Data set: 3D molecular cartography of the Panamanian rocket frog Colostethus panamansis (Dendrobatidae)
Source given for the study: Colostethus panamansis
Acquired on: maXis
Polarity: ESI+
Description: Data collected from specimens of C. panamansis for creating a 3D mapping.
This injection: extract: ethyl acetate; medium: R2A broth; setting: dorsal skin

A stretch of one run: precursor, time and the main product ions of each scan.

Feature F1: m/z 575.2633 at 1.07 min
m_z: [216.1239,217.1256,232.1218,234.1331,235.1382,347.0272,378.1752,396.1867,557.2502,575.2650]
rel: [100,15,23,79,14,14,21,23,16,48]

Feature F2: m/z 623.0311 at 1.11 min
m_z: [331.9543,393.9709,413.9743,455.9863,475.9938,477.9890,540.0058,541.0081,558.0171,623.0328]
rel: [15,28,16,23,23,41,98,15,38,100]

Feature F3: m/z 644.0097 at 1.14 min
m_z: [122.9250,191.0783,232.9046,242.9239,258.8961,300.8965,521.2498,641.2846,642.2972,644.0084]
rel: [7,7,8,11,10,13,8,11,6,100]

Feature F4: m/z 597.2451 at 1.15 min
m_z: [122.9239,174.9400,190.9113,242.9233,258.9000,357.1624,435.1931,477.2042,478.2093,597.2479]
rel: [42,14,11,52,31,13,20,33,13,100]

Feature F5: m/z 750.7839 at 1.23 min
m_z: [122.9244,190.9106,242.9247,258.8990,260.8958,274.8731,326.8858,378.9006,394.8732,462.8596]
rel: [44,24,61,100,13,27,13,10,21,11]

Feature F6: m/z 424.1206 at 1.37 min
m_z: [122.9240,190.9190,194.1058,219.0841,260.0583,262.0682,262.1124,273.1430,304.0768,424.1230]
rel: [11,3,3,5,4,6,3,5,7,100]

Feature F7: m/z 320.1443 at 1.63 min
m_z: [97.0261,122.0231,140.0685,153.0705,159.0759,165.0672,193.0942,237.0877,285.1038,301.1391]
rel: [12,15,100,12,15,13,13,37,13,13]

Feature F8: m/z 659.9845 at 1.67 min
m_z: [189.0874,230.1412,274.1296,300.1291,587.2281,605.2340,606.2371,623.2510,641.2606,642.2634]
rel: [100,11,14,13,16,31,15,24,38,13]

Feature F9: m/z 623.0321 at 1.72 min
m_z: [331.9532,393.9683,413.9743,415.9720,455.9875,475.9935,477.9890,540.0056,558.0147,623.0309]
rel: [11,16,11,11,15,18,31,79,23,100]

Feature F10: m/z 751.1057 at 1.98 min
m_z: [130.0859,131.0899,540.0112,622.0281,623.0338,624.0258]
rel: [88,7,3,100,14,2]

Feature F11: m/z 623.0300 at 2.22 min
m_z: [393.9698,413.9758,415.9725,455.9884,475.9941,477.9892,540.0069,541.0134,558.0165,623.0321]
rel: [17,10,12,13,16,32,83,10,25,100]

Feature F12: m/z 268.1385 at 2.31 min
m_z: [110.0704,127.0883,155.0826,156.0773,165.1051,166.0890,183.1089,210.1225,211.1076,225.1240]
rel: [30,14,33,13,11,11,16,28,100,16]

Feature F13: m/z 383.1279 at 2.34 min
m_z: [110.0722,138.0562,150.0554,194.0454,203.0546,237.0875,255.0925,285.1083,299.0865,347.1079]
rel: [32,21,44,41,79,21,24,59,100,47]

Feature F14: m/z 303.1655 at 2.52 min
m_z: [112.0865,127.0848,128.0733,129.1044,130.0503,147.0807,155.0795,191.0802,228.1224,269.1193]
rel: [25,39,27,28,100,28,23,30,15,24]

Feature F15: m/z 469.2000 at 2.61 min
m_z: [164.1087,176.1057,198.1158,216.1213,228.1248,243.1339,307.1566,353.1698,385.1602,415.1736]
rel: [25,18,23,47,19,24,16,26,100,30]

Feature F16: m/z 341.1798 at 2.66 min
m_z: [110.0692,127.0854,128.0665,147.0740,158.0931,195.0768,226.1179,227.1003,244.1288,245.1354]
rel: [8,9,8,25,6,9,6,13,100,11]

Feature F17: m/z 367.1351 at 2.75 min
m_z: [142.0844,152.0705,156.0657,169.0589,188.0931,205.0853,269.1126,283.0915,332.1353,350.1453]
rel: [27,23,24,34,49,28,28,54,67,100]

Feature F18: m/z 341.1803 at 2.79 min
m_z: [147.0771,172.0605,178.0728,190.0696,210.0753,244.1282,256.0833,258.0981,304.0997,322.1119]
rel: [41,18,17,28,17,100,34,17,20,18]

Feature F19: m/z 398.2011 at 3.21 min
m_z: [110.0703,178.1342,179.1336,197.1025,223.1545,224.1645,251.1461,286.1425,286.1809,289.1444]
rel: [100,64,17,10,78,10,16,10,10,13]

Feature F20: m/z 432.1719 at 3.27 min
m_z: [141.1033,145.0611,173.0554,189.0874,190.0868,216.1031,231.0986,328.1495,329.1607,370.1638]
rel: [8,10,18,100,10,6,8,5,6,4]

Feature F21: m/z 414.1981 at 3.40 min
m_z: [127.0836,147.0746,155.0812,171.0766,189.0877,192.1098,244.1281,286.1376,301.1560,414.1932]
rel: [21,24,32,34,17,16,100,20,32,21]

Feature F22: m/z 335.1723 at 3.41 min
m_z: [137.1098,152.0637,159.1134,187.1103,189.0840,197.1049,225.1205,321.1535,324.2002,335.1741]
rel: [7,8,100,14,14,8,13,8,9,18]

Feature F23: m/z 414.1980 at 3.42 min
m_z: [127.0856,143.0823,147.0761,155.0825,171.0782,189.0875,244.1271,245.1304,301.1522,414.1985]
rel: [35,32,33,26,48,21,100,20,21,32]

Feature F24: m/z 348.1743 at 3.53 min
m_z: [127.0479,148.0621,173.1298,174.1317,181.0999,183.1172,201.1238,225.1215,267.1427,306.1710]
rel: [10,10,100,11,9,10,15,16,9,10]

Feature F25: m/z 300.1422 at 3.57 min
m_z: [121.0633,129.0992,130.0534,136.0752,140.0813,155.0803,175.1269,238.1194,282.1337,283.1394]
rel: [60,16,13,14,10,10,10,11,100,18]

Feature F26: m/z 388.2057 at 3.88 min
m_z: [125.0681,179.1179,180.1227,207.1131,209.1287,210.1303,304.1653,305.1736,334.1790,352.1862]
rel: [10,100,10,53,53,8,87,20,15,14]

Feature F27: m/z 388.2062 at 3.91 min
m_z: [125.0698,179.1165,180.1199,207.1138,209.1286,304.1642,305.1677,316.1658,334.1763,352.1893]
rel: [20,100,10,60,54,96,21,15,15,9]

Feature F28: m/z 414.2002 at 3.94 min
m_z: [110.0727,127.0842,147.0772,155.0852,189.0877,211.1065,217.1146,286.1408,287.1374,414.1999]
rel: [19,17,14,15,100,15,13,81,26,20]

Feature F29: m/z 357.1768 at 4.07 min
m_z: [127.0873,143.0819,155.0824,164.0815,171.0743,187.1066,230.1424,244.1298,354.1705,357.1787]
rel: [27,13,14,21,21,100,11,36,16,32]

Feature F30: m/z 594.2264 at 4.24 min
m_z: [150.0521,180.0673,189.0877,250.1161,278.1050,281.0808,299.0874,322.1000,352.1089,370.1195]
rel: [15,23,100,16,14,17,17,44,19,14]

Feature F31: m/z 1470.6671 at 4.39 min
m_z: [196.9615,245.0725,294.9392,392.9145,394.9209,490.8896,588.8716,686.8526,784.8187,882.7852]
rel: [100,8,72,97,10,79,67,29,24,11]

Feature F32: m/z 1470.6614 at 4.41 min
m_z: [196.9627,294.9382,392.9141,394.9091,490.8911,588.8684,686.8477,784.8203,882.7942,980.7817]
rel: [73,99,100,7,70,71,35,15,10,10]

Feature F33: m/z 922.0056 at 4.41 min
m_z: [196.9570,332.8874,339.1682,350.8947,430.8607,432.1349,528.2421,528.8337,790.9813,922.0180]
rel: [9,15,6,31,50,7,6,10,7,100]

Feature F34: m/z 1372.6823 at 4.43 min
m_z: [196.9617,294.9385,392.9161,394.9247,490.8896,588.8727,590.8599,686.8437,784.8291,882.7913]
rel: [59,100,100,4,75,40,6,12,10,7]

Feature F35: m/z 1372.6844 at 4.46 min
m_z: [98.9829,196.9609,294.9372,296.9394,392.9149,490.8944,588.8727,590.8615,686.8419,784.8111]
rel: [9,71,67,7,100,75,50,7,19,14]

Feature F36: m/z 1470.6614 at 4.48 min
m_z: [196.9612,294.9362,392.9155,490.8949,588.8688,686.8480,784.8296,882.8042,980.7781,1078.7532]
rel: [60,100,85,87,57,37,17,11,12,6]

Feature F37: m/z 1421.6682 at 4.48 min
m_z: [98.9864,196.9610,294.9393,392.9166,490.8905,588.8718,686.8398,784.8170,980.7869,1078.7599]
rel: [6,100,53,69,45,38,21,17,7,8]

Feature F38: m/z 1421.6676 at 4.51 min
m_z: [196.9599,294.9377,392.9164,490.8921,588.8748,686.8518,784.8254,882.8083,980.7761,1078.7634]
rel: [94,100,71,53,38,30,32,24,10,7]

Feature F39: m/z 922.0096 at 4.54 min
m_z: [136.9384,196.9575,227.1033,294.9524,336.8680,350.8930,430.8622,433.2168,528.8350,922.0115]
rel: [7,4,3,4,4,28,16,4,6,100]

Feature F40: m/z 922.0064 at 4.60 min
m_z: [136.9397,332.8843,332.9074,350.8938,368.8977,430.0663,430.8667,483.2593,790.0040,922.0092]
rel: [7,5,4,17,5,5,37,4,7,100]

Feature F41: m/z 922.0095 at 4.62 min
m_z: [332.8926,335.6545,350.8919,430.1952,430.8590,435.7026,445.8309,531.9256,790.0187,922.0124]
rel: [5,4,26,4,35,4,5,4,4,100]

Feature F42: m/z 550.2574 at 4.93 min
m_z: [179.1208,207.1124,209.1291,304.1607,436.2065,496.2288,514.2469,515.2337,532.2513,550.2638]
rel: [22,22,50,13,31,15,100,12,37,15]

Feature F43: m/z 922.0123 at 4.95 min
m_z: [196.9640,332.8801,350.8984,358.6719,365.8598,430.8622,435.1880,445.8238,448.8751,922.0110]
rel: [5,8,8,3,9,12,4,13,4,100]

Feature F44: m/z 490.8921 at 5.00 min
m_z: [98.9226,98.9850,116.9943,134.0449,196.9624,201.1195,226.0759,253.1206,414.2123,422.6989]
rel: [6,38,7,5,100,6,6,11,6,7]

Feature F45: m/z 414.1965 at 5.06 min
m_z: [120.9665,141.1005,143.0813,149.0585,155.0826,169.0965,171.0756,226.1165,244.1288,268.1280]
rel: [100,20,39,27,55,44,69,31,81,22]

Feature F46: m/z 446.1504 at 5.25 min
m_z: [152.0563,153.0550,173.1271,176.0538,194.0675,260.0783,278.0916,285.8939,296.1023,314.1118]
rel: [100,10,8,14,38,10,10,14,8,45]

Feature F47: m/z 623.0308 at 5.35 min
m_z: [331.9537,393.9712,413.9772,415.9731,455.9895,475.9945,477.9901,540.0070,558.0180,623.0319]
rel: [10,21,15,14,19,25,36,93,31,100]

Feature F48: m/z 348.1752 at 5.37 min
m_z: [96.0483,113.0340,117.0718,130.0534,142.0934,152.0573,173.1271,185.1325,212.1275,231.0990]
rel: [12,10,9,10,9,100,15,10,10,27]

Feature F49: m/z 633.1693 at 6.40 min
m_z: [136.0613,137.0649,152.1035,180.0646,215.1278,268.1042,269.1055,390.2253,448.6912,535.7224]
rel: [100,4,3,3,3,91,11,4,3,3]

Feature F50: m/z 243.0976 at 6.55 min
m_z: [98.9853,115.0561,132.0674,141.0661,153.1045,157.1049,158.0908,197.0946,198.0943,225.0860]
rel: [5,6,17,16,6,5,6,100,7,36]

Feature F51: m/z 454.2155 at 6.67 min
m_z: [136.0730,189.0862,204.0985,245.1280,273.1216,275.1408,304.1620,370.1733,400.1893,454.2108]
rel: [24,14,13,51,15,17,100,67,23,19]

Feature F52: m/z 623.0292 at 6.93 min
m_z: [393.9717,413.9770,415.9724,455.9883,475.9944,477.9893,540.0059,541.0084,558.0164,623.0319]
rel: [19,12,12,17,18,34,88,11,29,100]

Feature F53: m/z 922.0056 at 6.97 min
m_z: [130.0571,155.0805,167.0800,367.0460,385.0388,405.1930,452.6596,587.7035,613.0624,922.0084]
rel: [8,13,8,6,7,8,7,7,6,100]

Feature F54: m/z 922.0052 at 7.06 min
m_z: [98.9894,173.1261,349.0659,392.1919,449.0416,464.0307,546.1856,803.4288,830.6940,922.0103]
rel: [12,7,6,8,6,6,7,8,6,100]

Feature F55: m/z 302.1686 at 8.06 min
m_z: [110.0750,112.0469,115.0845,132.0533,144.0848,156.0319,170.0832,183.1076,189.0860,197.0943]
rel: [9,8,14,8,12,13,8,13,100,8]

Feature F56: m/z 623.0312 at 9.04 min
m_z: [393.9690,413.9786,415.9746,455.9877,475.9946,477.9905,540.0062,541.0124,558.0166,623.0319]
rel: [19,12,11,15,20,33,94,13,29,100]

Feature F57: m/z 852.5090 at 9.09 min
m_z: [136.0602,211.1428,229.1572,318.1439,348.0688,349.0756,360.1988,439.2230,850.4788,852.5136]
rel: [7,4,7,4,16,4,5,4,5,100]

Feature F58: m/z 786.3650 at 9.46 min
m_z: [213.0872,214.0897,229.1546,230.1567,284.1244,300.1932,487.1808,488.1864,512.2676,558.2181]
rel: [48,6,100,12,31,6,27,6,12,9]

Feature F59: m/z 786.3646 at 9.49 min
m_z: [213.0867,229.1538,230.1564,284.1244,285.1256,300.1941,487.1829,488.1892,512.2715,558.2180]
rel: [56,100,9,26,4,7,27,6,12,13]

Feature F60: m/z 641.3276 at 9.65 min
m_z: [120.0813,183.1490,211.1420,217.1340,229.1566,286.1765,330.2190,425.2130,433.2421,538.3023]
rel: [40,100,28,18,18,80,31,22,18,24]

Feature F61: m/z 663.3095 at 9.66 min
m_z: [136.0753,199.0699,304.1085,327.1630,351.1893,512.1855,550.2314,560.2883,622.0319,663.3097]
rel: [6,5,4,4,5,4,6,10,7,100]

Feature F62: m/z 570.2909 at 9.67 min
m_z: [126.0551,183.1138,195.1126,225.1257,263.1385,264.1400,308.1568,314.1920,360.1927,361.1943]
rel: [5,5,8,8,100,17,4,5,100,26]

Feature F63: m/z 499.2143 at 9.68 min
m_z: [128.1055,169.0948,173.1281,186.0131,201.1240,202.1306,211.1115,268.1305,299.0992,314.2137]
rel: [9,9,90,9,100,21,12,9,76,9]

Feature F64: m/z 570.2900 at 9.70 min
m_z: [120.0791,167.1158,183.1115,211.1075,225.1260,230.1125,263.1376,264.1415,360.1909,361.1954]
rel: [5,5,10,7,9,5,87,13,100,21]

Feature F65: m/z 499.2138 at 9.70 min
m_z: [126.0891,141.1024,156.0667,173.1285,186.0180,201.1236,211.1118,245.1219,280.1286,299.0973]
rel: [15,16,14,65,15,100,18,14,17,93]

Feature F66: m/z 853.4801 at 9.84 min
m_z: [183.1480,211.1423,266.1104,385.1877,413.1816,441.3058,510.2360,595.3278,623.3253,736.4047]
rel: [100,33,35,90,94,54,38,53,81,27]

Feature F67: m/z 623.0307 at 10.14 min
m_z: [393.9718,413.9771,415.9745,455.9877,475.9948,477.9895,540.0064,541.0085,558.0162,623.0325]
rel: [18,14,15,19,19,33,91,15,32,100]

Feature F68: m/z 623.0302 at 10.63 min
m_z: [331.9529,393.9695,413.9769,415.9738,455.9883,475.9958,477.9890,540.0051,558.0162,623.0324]
rel: [14,27,17,15,20,23,35,83,30,100]

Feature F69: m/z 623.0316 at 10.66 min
m_z: [393.9691,413.9761,415.9726,455.9875,475.9934,477.9888,540.0061,541.0056,558.0163,623.0316]
rel: [17,12,10,12,21,28,82,11,30,100]

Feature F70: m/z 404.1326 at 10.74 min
m_z: [98.9853,136.0618,136.9993,156.1030,167.1317,199.1068,211.1402,213.0115,243.1361,257.1469]
rel: [7,100,8,5,6,6,12,6,14,7]

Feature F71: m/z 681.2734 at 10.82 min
m_z: [159.1178,225.0872,365.1453,367.1993,367.2251,591.2786,635.2793,678.4441,679.4578,681.2758]
rel: [7,7,7,9,7,21,10,8,33,100]

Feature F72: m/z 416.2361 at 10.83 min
m_z: [119.0873,146.0548,151.0902,158.1155,167.1166,191.1149,225.1067,257.1480,258.1547,381.2917]
rel: [13,11,11,17,40,10,11,100,21,16]

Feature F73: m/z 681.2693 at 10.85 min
m_z: [330.0596,352.0413,367.2192,422.1930,589.2549,591.2820,635.2681,678.4581,679.4496,681.2702]
rel: [13,8,9,9,11,14,11,11,13,100]

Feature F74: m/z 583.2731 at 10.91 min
m_z: [170.0686,203.0762,243.0659,245.0921,252.2396,285.1519,303.2157,558.0139,581.3059,583.2683]
rel: [5,6,6,10,5,9,6,6,5,100]

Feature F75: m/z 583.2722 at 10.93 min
m_z: [120.0813,176.0839,194.0906,245.0871,263.0977,287.1132,340.1992,381.1614,421.2508,583.2756]
rel: [16,7,6,11,8,7,7,7,7,100]

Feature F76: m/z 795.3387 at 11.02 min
m_z: [116.0810,274.1051,409.0941,477.0783,511.4013,632.1996,705.3372,749.3363,750.3536,795.3416]
rel: [5,6,5,5,5,4,13,5,9,100]

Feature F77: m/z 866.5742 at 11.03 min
m_z: [135.1200,188.0881,206.1040,220.0347,563.5042,564.5093,565.4777,566.4838,567.4992,784.4974]
rel: [8,9,24,15,100,35,57,14,13,14]

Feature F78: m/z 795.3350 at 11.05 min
m_z: [131.0699,132.9862,217.0597,282.1669,308.1114,431.2778,459.1323,705.3472,749.3313,795.3440]
rel: [10,9,10,9,9,10,9,11,10,100]

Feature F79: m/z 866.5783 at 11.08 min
m_z: [188.0908,209.0925,239.2374,304.0721,563.5047,564.5051,565.4806,566.4868,567.4939,784.5027]
rel: [18,6,10,11,100,27,40,17,16,10]

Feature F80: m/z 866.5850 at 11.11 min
m_z: [135.1151,152.0751,188.0923,206.1001,220.0359,532.3058,563.5060,564.5070,565.4813,566.4993]
rel: [9,9,18,9,15,11,100,57,85,14]

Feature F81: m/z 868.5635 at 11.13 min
m_z: [188.0920,220.0345,286.0620,304.0694,563.5023,564.5113,565.4832,566.4890,567.5071,784.5085]
rel: [20,10,8,10,100,27,39,22,16,16]

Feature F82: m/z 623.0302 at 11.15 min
m_z: [331.9551,393.9710,413.9809,415.9701,455.9879,475.9910,477.9907,540.0061,558.0178,623.0322]
rel: [11,20,13,13,16,20,31,85,25,100]

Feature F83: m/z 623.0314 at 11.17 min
m_z: [331.9525,393.9718,413.9749,455.9858,475.9954,477.9879,540.0060,541.0099,558.0175,623.0331]
rel: [16,21,15,16,17,37,92,13,32,100]

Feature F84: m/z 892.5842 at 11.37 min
m_z: [188.0920,206.1005,220.0345,268.0619,304.0747,589.5189,590.5275,591.4996,592.5053,810.5270]
rel: [6,9,18,7,8,100,43,22,6,8]

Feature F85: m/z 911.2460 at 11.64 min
m_z: [103.0758,147.1024,554.0063,555.0135,604.5393,642.0520,686.0812,908.7025,909.4099,911.2471]
rel: [8,15,100,9,5,5,5,5,8,22]

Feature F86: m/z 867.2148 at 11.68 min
m_z: [188.0905,189.0896,206.1039,304.0819,313.2751,554.0133,563.5036,564.5084,565.4855,566.4819]
rel: [7,6,7,7,7,54,100,48,50,10]

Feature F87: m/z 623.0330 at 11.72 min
m_z: [393.9703,413.9731,415.9695,455.9855,475.9907,477.9874,540.0064,541.0035,558.0167,623.0303]
rel: [18,10,10,21,17,29,80,10,29,100]

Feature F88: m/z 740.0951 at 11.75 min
m_z: [120.9683,141.0565,179.9785,185.0758,202.0820,242.1362,282.2775,737.2827,738.4985,740.0972]
rel: [7,7,7,17,9,15,7,6,7,100]

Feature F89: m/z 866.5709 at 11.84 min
m_z: [135.1154,188.0936,220.0354,268.0596,313.2707,563.5034,564.5076,565.4843,566.4859,782.5377]
rel: [5,14,9,8,7,100,39,34,7,5]

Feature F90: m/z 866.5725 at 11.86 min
m_z: [188.0904,220.0378,286.0677,304.0800,563.5047,564.5088,565.4893,566.4896,782.5505,784.5170]
rel: [12,8,7,5,100,34,30,12,5,6]

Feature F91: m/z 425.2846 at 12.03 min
m_z: [97.0995,126.0556,136.0708,149.0207,171.0112,192.2164,210.0732,381.3000,409.2321,425.2837]
rel: [13,9,9,9,10,9,13,12,9,100]

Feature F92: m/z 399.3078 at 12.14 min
m_z: [97.0296,102.0745,181.0667,209.0709,247.1174,282.0445,293.3208,336.2312,397.1976,399.3063]
rel: [4,4,4,5,3,3,3,10,3,100]

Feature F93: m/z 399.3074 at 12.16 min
m_z: [120.9165,194.0838,253.1028,263.1232,291.1720,336.2241,337.2324,397.2903,397.3297,399.3067]
rel: [4,4,5,4,6,15,4,6,4,100]

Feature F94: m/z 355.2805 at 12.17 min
m_z: [107.0877,171.0703,180.0290,180.1099,219.0795,299.1267,308.1468,309.3328,312.1814,355.2805]
rel: [10,9,7,7,8,9,10,8,11,100]

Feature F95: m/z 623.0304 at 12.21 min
m_z: [331.9524,393.9702,413.9799,415.9713,455.9886,475.9918,477.9892,540.0063,558.0137,623.0306]
rel: [13,19,15,15,22,26,37,96,28,100]

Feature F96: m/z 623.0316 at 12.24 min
m_z: [331.9555,393.9723,413.9760,415.9736,455.9894,475.9929,477.9905,540.0078,558.0170,623.0324]
rel: [12,32,16,13,24,25,42,86,35,100]

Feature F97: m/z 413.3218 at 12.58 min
m_z: [133.0847,158.9667,187.1883,189.0986,191.0716,199.1493,234.1100,411.1967,411.3412,413.3214]
rel: [9,8,8,8,8,8,8,9,12,100]

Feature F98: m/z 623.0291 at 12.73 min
m_z: [331.9583,393.9686,413.9806,415.9726,455.9890,475.9965,477.9911,540.0041,558.0181,623.0326]
rel: [7,18,10,11,20,20,32,76,23,100]

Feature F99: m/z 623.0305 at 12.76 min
m_z: [393.9685,413.9765,415.9737,455.9884,475.9949,477.9908,540.0058,541.0123,558.0174,623.0317]
rel: [14,10,10,20,18,32,83,12,24,100]

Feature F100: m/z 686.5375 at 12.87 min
m_z: [131.0368,133.0871,179.1265,207.0364,248.1138,359.0332,443.3293,454.2699,509.2245,547.4668]
rel: [32,100,32,36,35,50,35,35,34,33]

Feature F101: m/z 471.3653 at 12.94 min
m_z: [116.0681,209.1542,212.0850,250.1198,257.0247,323.0518,361.4016,469.1820,469.2253,471.3652]
rel: [7,6,7,7,6,6,6,10,12,100]

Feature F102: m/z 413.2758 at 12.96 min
m_z: [103.1246,113.0617,129.0997,136.1125,213.1361,233.1163,337.2515,351.2755,352.2060,356.1437]
rel: [94,89,100,88,84,91,84,95,90,92]

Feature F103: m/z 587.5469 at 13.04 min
m_z: [97.0247,151.1066,285.1096,386.0046,414.1492,470.1510,480.2590,531.4453,585.2781,587.5453]
rel: [5,6,6,5,5,5,5,5,7,100]

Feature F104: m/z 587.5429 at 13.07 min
m_z: [191.1506,196.0389,245.0488,285.0075,316.1191,340.2446,407.2180,464.2127,471.2051,587.5507]
rel: [5,5,5,4,6,5,5,4,5,100]

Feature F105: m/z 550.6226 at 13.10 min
m_z: [140.1342,188.8896,269.9924,281.9260,350.0569,412.2473,452.1539,548.1461,549.1147,550.6294]
rel: [6,7,6,6,7,6,6,6,7,100]

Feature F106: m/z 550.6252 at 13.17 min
m_z: [95.0867,123.0444,155.1096,198.0715,201.0851,265.1034,268.0495,319.0846,531.3320,550.6306]
rel: [7,7,12,7,7,7,6,6,7,100]

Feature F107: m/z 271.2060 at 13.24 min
m_z: [140.1077,150.0924,167.1179,168.1017,207.1476,224.1248,225.1598,226.1481,230.1372,271.2049]
rel: [26,7,15,36,20,9,100,23,7,13]

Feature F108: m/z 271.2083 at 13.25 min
m_z: [126.0852,140.1099,167.1217,168.1029,207.1506,212.1290,225.1589,226.1414,226.1748,227.1418]
rel: [7,9,13,24,20,8,100,17,8,9]

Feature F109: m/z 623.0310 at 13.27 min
m_z: [311.9470,331.9561,351.9577,393.9663,455.9905,475.9875,477.9849,540.0049,558.0144,623.0320]
rel: [13,16,11,21,21,33,27,97,30,100]

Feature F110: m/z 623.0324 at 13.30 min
m_z: [393.9733,415.9710,455.9917,475.9859,477.9844,478.9923,540.0066,541.0122,558.0187,623.0283]
rel: [17,20,28,23,38,14,100,15,25,88]

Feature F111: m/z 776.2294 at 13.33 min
m_z: [223.0673,285.0113,299.0612,300.0630,355.0710,356.0702,359.0272,360.0280,371.1019,429.0819]
rel: [23,29,80,40,100,48,55,27,46,28]

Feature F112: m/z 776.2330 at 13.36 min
m_z: [223.0643,285.0101,299.0648,355.0691,356.0708,357.0717,359.0281,371.1007,373.0829,429.0892]
rel: [40,21,55,100,46,22,36,33,18,25]

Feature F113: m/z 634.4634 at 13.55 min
m_z: [112.0840,115.0735,135.0814,161.0183,305.0863,350.0145,578.4124,580.4278,631.2656,634.4637]
rel: [9,9,7,7,9,7,7,9,7,100]

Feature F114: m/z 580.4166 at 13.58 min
m_z: [101.0586,180.1077,216.0459,282.2826,299.3125,331.2221,380.2425,382.1916,578.6719,580.4170]
rel: [6,6,6,9,7,6,14,7,14,100]

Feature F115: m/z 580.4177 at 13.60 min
m_z: [115.0731,167.0448,263.2353,281.1125,282.2844,357.1968,380.2423,408.1067,578.6568,580.4156]
rel: [9,8,8,7,10,7,22,7,15,100]

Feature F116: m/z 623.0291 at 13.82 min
m_z: [168.0065,285.9485,393.9714,455.9851,475.9911,477.9923,540.0060,541.0139,558.0192,623.0341]
rel: [15,13,26,17,21,22,100,14,35,78]

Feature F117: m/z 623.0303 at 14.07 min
m_z: [216.9230,226.9509,289.9456,331.9576,413.9727,476.0022,477.9981,540.0031,558.0193,623.0288]
rel: [11,12,13,16,19,12,29,100,27,70]

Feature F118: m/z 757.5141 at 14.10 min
m_z: [226.9510,233.1705,251.0319,257.0302,390.8747,420.8924,487.3345,555.0333,691.4867,757.5141]
rel: [42,23,7,7,7,10,9,8,9,100]
